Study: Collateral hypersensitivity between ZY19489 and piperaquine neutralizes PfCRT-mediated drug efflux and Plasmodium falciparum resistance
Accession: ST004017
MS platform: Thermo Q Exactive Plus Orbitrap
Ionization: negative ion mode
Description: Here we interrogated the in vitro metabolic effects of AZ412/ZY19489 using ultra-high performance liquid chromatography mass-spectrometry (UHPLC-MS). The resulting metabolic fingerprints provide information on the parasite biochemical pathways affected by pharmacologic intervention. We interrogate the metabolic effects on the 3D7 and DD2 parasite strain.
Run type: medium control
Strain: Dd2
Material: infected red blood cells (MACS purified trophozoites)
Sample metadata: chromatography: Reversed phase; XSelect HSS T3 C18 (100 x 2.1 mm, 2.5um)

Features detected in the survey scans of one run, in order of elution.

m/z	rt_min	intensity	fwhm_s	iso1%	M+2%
457.366	21.32	1.5e5	27	30	-
416.302	21.32	8.3e4	6	-	-
461.324	21.32	7.8e4	8	-	-
487.357	21.32	7.1e4	10	-	-
493.410	21.32	6.9e4	14	-	-
399.360	21.33	4.5e5	9	26	-
376.323	21.33	4.3e5	9	26	-
425.339	21.33	3.7e5	14	26	-
343.297	21.33	3.0e5	5	21	-
481.402	21.33	3.0e5	6	-	-
431.313	21.33	2.3e5	6	21	-
433.321	21.33	1.3e5	17	-	-
466.318	21.33	7.2e4	11	-	-
461.377	21.33	6.8e4	10	-	-
403.333	21.34	1.8e5	7	27	-
271.228	21.36	1.9e5	5	-	-
496.376	21.36	7.6e4	12	-	-
299.213	21.36	7.6e4	5	-	-
497.396	21.36	7.2e4	20	-	-
330.229	21.37	2.4e5	5	17	-
320.200	21.37	1.6e5	5	-	-
335.190	21.38	2.6e5	4	18	-
377.259	21.39	3.4e5	6	-	-
398.292	21.39	2.0e5	11	24	-
418.370	21.39	1.6e5	9	30	-
359.212	21.39	1.5e5	5	-	-
341.282	21.39	1.1e5	11	-	-
391.278	21.39	9.9e4	17	-	-
379.256	21.39	9.1e4	5	-	-
510.417	21.39	8.8e4	9	-	-
449.333	21.39	6.6e4	9	-	-
471.381	21.40	4.9e5	10	29	-
323.235	21.40	4.5e5	5	19	-
452.303	21.40	2.8e5	6	29	-
373.263	21.40	2.2e5	8	21	33
428.258	21.40	2.1e5	6	28	33
442.201	21.40	1.2e5	5	-	-
390.266	21.40	1.0e5	7	-	-
406.224	21.40	1.0e5	6	-	-
434.342	21.41	9.9e4	11	-	-
378.249	21.43	3.0e5	5	-	-
377.252	21.43	1.5e5	5	-	-
391.255	21.43	1.2e5	8	-	-
475.393	21.43	5.4e5	5	24	-
745.651	21.43	2.2e5	5	43	-
334.241	21.43	1.8e5	5	-	-
604.498	21.43	1.4e5	5	43	-
519.400	21.43	1.1e5	5	-	-
493.365	21.43	8.5e4	34	-	-
542.454	21.43	8.2e4	75	-	-
424.308	21.44	3.7e5	7	25	17
384.277	21.44	2.6e5	6	22	-
441.370	21.44	2.3e5	18	30	-
395.365	21.44	1.8e5	17	28	-
400.263	21.44	1.5e5	7	29	33
364.287	21.44	1.4e5	6	-	-
474.396	21.44	1.3e5	5	-	-
449.340	21.44	1.2e5	9	-	-
552.475	21.44	9.3e4	9	-	-
258.208	21.44	8.6e4	6	-	-
469.365	21.45	5.8e5	18	32	-
407.269	21.45	1.3e5	8	-	-
381.313	21.46	7.0e4	8	-	-
361.250	21.48	6.6e5	5	24	-
297.244	21.48	4.0e5	6	22	-
453.334	21.48	3.7e5	6	24	-
467.386	21.48	1.4e5	11	-	-
382.261	21.48	1.3e5	6	-	-
471.417	21.48	9.9e4	19	-	-
487.376	21.48	8.2e4	49	-	-
368.329	21.48	7.9e4	5	-	-
414.334	21.48	7.6e4	7	-	-
483.344	21.49	6.0e5	7	28	6
433.357	21.49	3.9e5	7	25	31
404.305	21.49	3.2e5	6	-	-
485.360	21.49	3.1e5	14	27	-
379.297	21.49	2.7e5	6	21	-
461.316	21.49	2.0e5	7	20	18
401.258	21.49	1.7e5	5	-	-
463.331	21.49	1.6e5	7	-	-
415.274	21.49	1.5e5	6	-	-
368.281	21.49	1.3e5	19	-	-
458.361	21.49	1.2e5	13	-	-
445.354	21.49	1.1e5	32	-	-
415.355	21.49	1.1e5	9	-	-
367.217	21.49	1.0e5	5	-	-
478.318	21.49	9.3e4	9	-	-
397.380	21.49	8.5e4	6	-	-
460.376	21.49	7.2e4	4	-	-
440.322	21.49	6.8e4	20	-	-
419.341	21.49	6.5e4	8	-	-
405.289	21.49	6.5e4	5	-	-
438.323	21.50	8.3e4	9	-	-
299.234	21.51	1.4e5	6	-	-
474.311	21.51	9.7e4	11	-	-
703.567	21.51	8.0e4	5	-	-
386.292	21.52	3.8e5	6	24	-
376.263	21.53	6.6e5	6	23	32
443.386	21.53	6.2e5	8	30	-
433.308	21.53	4.7e5	7	22	-
391.278	21.53	2.1e5	6	-	-
455.313	21.54	2.9e5	6	18	-
269.212	21.54	2.9e5	5	17	-
469.284	21.54	2.8e5	5	25	27
458.269	21.54	1.7e5	6	25	33
394.333	21.54	1.4e5	19	28	-
457.357	21.54	1.2e5	6	-	-
464.315	21.54	8.9e4	73	-	-
517.440	21.55	2.0e5	9	33	-
510.428	21.55	8.5e4	6	-	-
424.392	21.56	3.9e5	10	28	-
484.412	21.56	1.5e5	12	26	-
416.312	21.56	1.3e5	6	-	-
460.368	21.56	1.1e5	11	-	-
406.261	21.56	1.1e5	6	-	-
431.269	21.56	7.7e4	6	-	-
414.315	21.57	4.2e5	7	-	-
399.360	21.57	2.8e5	6	28	-
424.344	21.57	2.5e5	7	25	-
457.285	21.57	1.4e5	7	30	28
442.329	21.57	6.6e4	12	-	-
299.259	21.59	3.1e5	8	19	-
393.313	21.59	2.8e5	8	25	-
511.376	21.59	1.1e5	8	26	-
306.208	21.61	3.5e5	5	21	-
474.263	21.61	2.7e5	6	25	29
326.271	21.61	1.6e5	9	-	-
801.714	21.61	8.0e4	9	60	-
531.455	21.62	2.3e5	8	30	-
417.221	21.62	7.4e4	5	-	-
540.475	21.62	7.0e4	60	-	-
313.250	21.62	6.6e4	5	-	-
420.276	21.63	1.6e5	7	-	-
371.329	21.63	1.4e5	10	24	-
378.249	21.63	9.4e4	5	-	-
361.272	21.63	8.9e4	6	-	-
604.498	21.64	8.6e4	5	-	-
412.391	21.64	7.9e4	12	-	-
407.269	21.65	2.7e5	6	20	33
499.340	21.65	1.3e5	8	25	-
401.258	21.65	1.3e5	6	-	-
417.297	21.65	9.5e4	5	-	-
405.271	21.65	8.8e4	6	-	-
431.313	21.66	4.4e5	6	22	-
425.339	21.66	4.1e5	10	24	-
587.508	21.66	2.1e5	8	42	-
475.295	21.66	1.5e5	9	-	-
472.413	21.66	1.5e5	11	26	-
314.271	21.66	8.9e4	8	-	-
416.302	21.66	8.8e4	8	-	-
487.357	21.66	8.7e4	9	-	-
431.324	21.66	7.8e4	4	-	-
513.391	21.66	6.8e4	16	-	-
467.350	21.67	5.0e5	13	-	-
404.306	21.67	4.9e5	5	-	-
304.229	21.67	4.0e5	5	19	-
403.274	21.67	2.6e5	12	-	-
317.251	21.67	1.6e5	9	-	-
406.303	21.67	1.3e5	4	-	-
477.370	21.67	7.7e4	11	-	-
337.237	21.67	6.5e4	8	-	-
256.237	21.68	4.0e5	9	8	-
474.397	21.68	3.2e5	8	-	-
519.400	21.68	2.3e5	8	28	-
516.394	21.68	8.5e4	8	-	-
471.335	21.68	6.7e4	9	-	-
449.352	21.68	6.5e4	10	-	-
495.379	21.69	2.3e5	8	23	-
579.475	21.69	1.1e5	21	32	-
375.261	21.69	9.6e4	9	-	-
364.298	21.69	6.7e4	5	-	-
745.651	21.70	4.7e5	8	48	12
471.344	21.70	1.2e5	25	-	-
518.403	21.70	1.1e5	8	-	-
533.433	21.70	6.8e4	6	-	-
435.296	21.71	1.3e5	49	-	-
533.360	21.71	1.0e5	72	-	-
373.264	21.72	2.9e5	9	20	14
430.310	21.72	7.4e4	18	-	-
454.355	21.73	2.8e5	17	24	-
447.337	21.73	2.7e5	12	25	29
495.345	21.73	1.2e5	9	-	-
339.302	21.73	7.7e4	11	-	-
598.517	21.73	7.4e4	18	-	-
337.206	21.76	3.9e5	5	16	-
501.355	21.76	7.6e4	14	-	-
445.321	21.78	3.2e5	13	26	24
378.277	21.78	1.7e5	115	-	-
477.311	21.78	1.1e5	12	-	-
574.472	21.78	1.1e5	13	34	32
512.407	21.78	1.0e5	13	-	-
431.305	21.78	8.9e4	8	44	-
449.312	21.78	7.4e4	45	-	-
502.415	21.78	7.1e4	14	-	-
332.224	21.79	1.3e5	7	-	-
344.281	21.79	7.3e4	5	-	-
346.240	21.80	3.7e5	6	17	-
366.227	21.80	7.3e4	5	-	-
516.443	21.81	1.2e5	9	-	-
345.245	21.81	6.7e4	6	-	-
